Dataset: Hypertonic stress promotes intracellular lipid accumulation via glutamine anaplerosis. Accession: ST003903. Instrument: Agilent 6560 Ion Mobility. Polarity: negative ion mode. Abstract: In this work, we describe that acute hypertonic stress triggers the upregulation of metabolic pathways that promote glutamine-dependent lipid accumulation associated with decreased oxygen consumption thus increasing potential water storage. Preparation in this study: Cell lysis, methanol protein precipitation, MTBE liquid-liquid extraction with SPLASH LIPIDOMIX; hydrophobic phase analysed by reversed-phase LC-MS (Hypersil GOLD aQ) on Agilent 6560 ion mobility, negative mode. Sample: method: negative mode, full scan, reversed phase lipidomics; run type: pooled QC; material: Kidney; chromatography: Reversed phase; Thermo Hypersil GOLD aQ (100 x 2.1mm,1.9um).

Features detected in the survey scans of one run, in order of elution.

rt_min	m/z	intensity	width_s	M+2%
18.91	479.0203	1.6e4	447	-
18.91	535.0222	1.4e4	450	-
18.91	803.0471	1.4e4	449	-
18.91	292.9990	1.3e4	67	-
18.93	435.0132	1.7e4	445	-
18.93	271.0042	1.1e4	22	-
18.93	357.1894	8.1e3	34	-
18.95	365.0114	1.5e4	446	-
18.95	677.0346	1.5e4	448	-
18.95	373.1858	8.8e3	36	-
18.96	887.0531	1.2e4	446	-
18.98	264.9951	1.5e4	9	-
18.98	266.9988	1.3e4	19	-
18.98	971.0587	1.1e4	444	-
19.00	633.0323	1.5e4	447	-
19.00	567.0247	1.4e4	440	-
19.00	1125.0743	8.6e3	107	-
19.01	214.9954	1.1e4	228	-
19.03	499.0192	1.6e4	448	-
19.03	711.0381	1.4e4	448	-
19.03	409.0100	1.4e4	395	-
19.03	721.0407	1.4e4	450	-
19.03	251.0008	1.4e4	7	-
19.03	1121.0720	8.5e3	367	-
19.06	215.1281	8.1e3	19	-
19.08	305.0048	1.4e4	13	-
19.08	703.0398	1.4e4	448	-
19.08	827.0487	1.2e4	454	-
19.08	931.0569	1.1e4	442	-
19.08	218.9878	1.1e4	7	-
19.08	219.0033	1.0e4	7	-
19.08	212.9953	8.1e3	4	-
19.08	154.9934	7.8e3	9	-
19.10	537.0219	1.6e4	442	-
19.10	1043.0643	1.0e4	386	-
19.10	265.0078	1.0e4	7	-
19.10	1045.0631	9.9e3	394	-
19.11	1406.0021	1.6e4	34	-
19.11	429.0159	1.5e4	231	-
19.11	264.9915	1.3e4	7	-
19.11	250.9940	1.1e4	8	-
19.11	313.2373	7.7e3	20	-
19.13	245.0024	1.2e4	6	-
19.15	1001.0604	1.1e4	439	-
19.16	1073.0666	1.0e4	390	-
19.18	625.0324	1.4e4	447	-
19.18	1174.0449	9.8e3	5	-
19.18	1053.0676	9.5e3	391	-
19.20	254.9873	1.7e4	66	-
19.20	447.0178	1.6e4	447	-
19.20	353.0077	1.6e4	212	-
19.20	305.0199	1.2e4	25	-
19.20	255.0041	1.2e4	43	-
19.20	939.0583	1.1e4	441	-
19.20	1103.0696	9.5e3	381	-
19.21	369.0070	1.6e4	12	-
19.21	241.0065	1.5e4	38	-
19.21	264.9957	1.3e4	8	-
19.21	212.9980	1.1e4	56	-
19.21	270.9972	1.0e4	4	-
19.23	283.0029	1.5e4	124	-
19.23	901.0545	1.2e4	450	-
19.23	260.9983	1.0e4	32	-
19.23	1005.0631	1.0e4	434	-
19.25	431.0121	1.5e4	107	-
19.25	230.9870	1.5e4	81	-
19.25	1099.0714	9.4e3	394	-
19.26	238.9947	8.3e3	18	-
19.28	257.0026	1.4e4	459	-
19.28	266.9987	1.1e4	24	-
19.30	264.9909	1.4e4	11	-
19.30	337.0272	1.3e4	41	-
19.30	1111.0722	9.2e3	381	-
19.30	162.9980	8.2e3	21	-
19.31	265.0081	1.1e4	11	-
19.33	551.0256	1.6e4	446	-
19.33	336.9989	1.6e4	41	-
19.33	349.0055	1.4e4	243	-
19.33	240.9904	1.1e4	11	-
19.33	200.9987	7.6e3	14	-
19.35	291.0058	2.4e4	449	-
19.35	315.0061	1.5e4	338	-
19.35	657.0355	1.4e4	451	-
19.35	244.9957	1.4e4	43	-
19.35	218.9877	1.2e4	28	-
19.35	219.0032	1.1e4	28	-
19.36	581.0249	1.6e4	304	-
19.36	260.9994	9.9e3	37	-
19.38	343.0048	1.3e4	266	-
19.38	292.9972	1.2e4	60	-
19.38	387.2013	8.3e3	11	-
19.40	299.1493	8.1e3	87	-
19.43	232.9846	1.0e4	111	-
19.43	202.9948	7.9e3	10	-
19.45	242.9903	1.7e4	94	-
19.45	587.0269	1.5e4	446	-
19.45	349.0070	1.3e4	7	-
19.46	873.0517	1.2e4	396	-
19.48	250.9939	1.3e4	15	-
19.50	301.0038	1.7e4	297	-
19.51	945.0576	1.2e4	447	-
19.51	255.0052	1.1e4	8	-
19.53	375.0049	1.4e4	250	-
19.53	429.0137	1.3e4	18	-
19.53	271.0045	1.2e4	17	-
19.53	1167.0766	7.7e3	35	-
19.55	451.0160	1.6e4	202	-
19.55	251.0020	1.2e4	33	-
19.55	1199.0823	7.9e3	5	-
19.56	1187.0792	8.0e3	101	-
19.56	1171.0795	7.6e3	41	-
19.58	369.0036	1.8e4	103	-
19.58	469.0197	1.8e4	443	-
19.58	413.0115	1.7e4	445	-
19.58	241.0054	1.4e4	15	-
19.60	244.9845	1.4e4	9	-
19.61	495.0183	1.5e4	445	-
19.61	369.0331	1.1e4	35	-
19.61	257.1385	9.5e3	76	-
19.61	111.0449	8.5e3	43	-
19.63	303.0028	1.4e4	164	-
19.63	252.9905	1.1e4	291	-
19.63	205.0059	8.5e3	14	-
19.63	313.2369	8.3e3	10	-
19.65	425.0125	1.4e4	447	-
19.65	271.0164	8.6e3	8	-
19.66	487.0190	1.9e4	446	-
19.66	367.0085	1.5e4	433	-
19.66	221.0029	7.7e3	16	-
19.68	263.0019	1.3e4	68	-
19.68	170.9874	9.7e3	93	-
19.69	693.0368	1.5e4	436	-
19.69	411.0128	1.5e4	189	-
19.69	503.0197	1.4e4	387	-
19.69	1059.0651	9.8e3	390	-
19.71	373.0096	2.3e4	446	-
19.71	759.0419	1.3e4	434	-
19.71	357.1894	8.1e3	21	-
19.73	667.0358	1.3e4	437	-
19.74	381.0071	1.6e4	40	-
19.74	245.0008	1.5e4	31	-
19.74	266.9877	1.2e4	19	-
19.74	263.0094	1.1e4	8	-
19.74	260.9954	9.8e3	10	-
19.76	254.9872	1.5e4	13	-
19.76	305.0202	1.3e4	15	-
19.76	1177.0763	8.4e3	216	-
19.76	243.1229	7.9e3	14	-
19.78	307.0028	1.9e4	442	-
19.78	509.0219	1.7e4	448	-
19.78	250.9937	1.0e4	11	-
19.79	325.0011	1.6e4	248	-
19.79	443.0152	1.4e4	230	-
19.81	286.9985	1.9e4	281	-
19.81	473.0144	1.7e4	444	-
19.81	483.0104	1.7e4	8	-
19.81	349.0057	1.6e4	200	-
19.81	311.0035	1.2e4	286	-
19.81	253.0085	7.7e3	12	-
19.83	593.0297	1.5e4	450	-
19.83	267.0051	1.1e4	19	-
19.84	715.0391	1.4e4	446	-
19.86	645.0304	1.5e4	355	-
19.88	162.9825	1.2e4	323	-
19.89	244.9844	1.3e4	13	-
19.89	230.9870	1.2e4	14	-
19.89	271.0041	1.1e4	9	-
19.91	337.0272	1.3e4	50	-
19.91	935.0576	1.1e4	451	-
19.91	229.0073	8.8e3	154	-
19.91	271.0167	8.3e3	12	-
19.91	387.2012	8.1e3	74	-
19.93	994.9356	1.5e4	277	-
19.93	251.0023	1.1e4	12	-
19.93	233.0033	1.0e4	226	-
19.93	1189.0775	8.1e3	16	-
19.94	547.0243	1.8e4	445	-
19.94	231.0032	1.2e4	14	-
19.94	207.0041	8.5e3	41	-
19.94	1197.0785	7.6e3	9	-
19.96	691.0366	1.5e4	449	-
19.96	206.9882	8.9e3	18	-
19.96	1169.0780	8.1e3	166	-
19.98	218.9877	1.2e4	86	-
19.98	1173.0788	7.9e3	82	-
19.99	423.0102	2.0e4	444	-
19.99	242.9905	1.5e4	21	-
19.99	273.0085	1.5e4	135	-
20.01	154.9924	8.5e3	7	-
20.01	1153.0759	8.0e3	231	-
20.03	699.0383	1.3e4	451	-
20.03	266.9990	1.1e4	5	-
20.03	260.9996	9.3e3	6	-
20.04	209.0029	1.2e4	310	-
20.04	1125.0733	8.3e3	176	-
20.06	308.9998	2.3e4	400	-
20.06	666.5088	8.8e3	187	-
20.08	611.0305	1.6e4	448	-
20.08	254.9877	1.5e4	35	-
20.08	262.9934	1.3e4	7	-
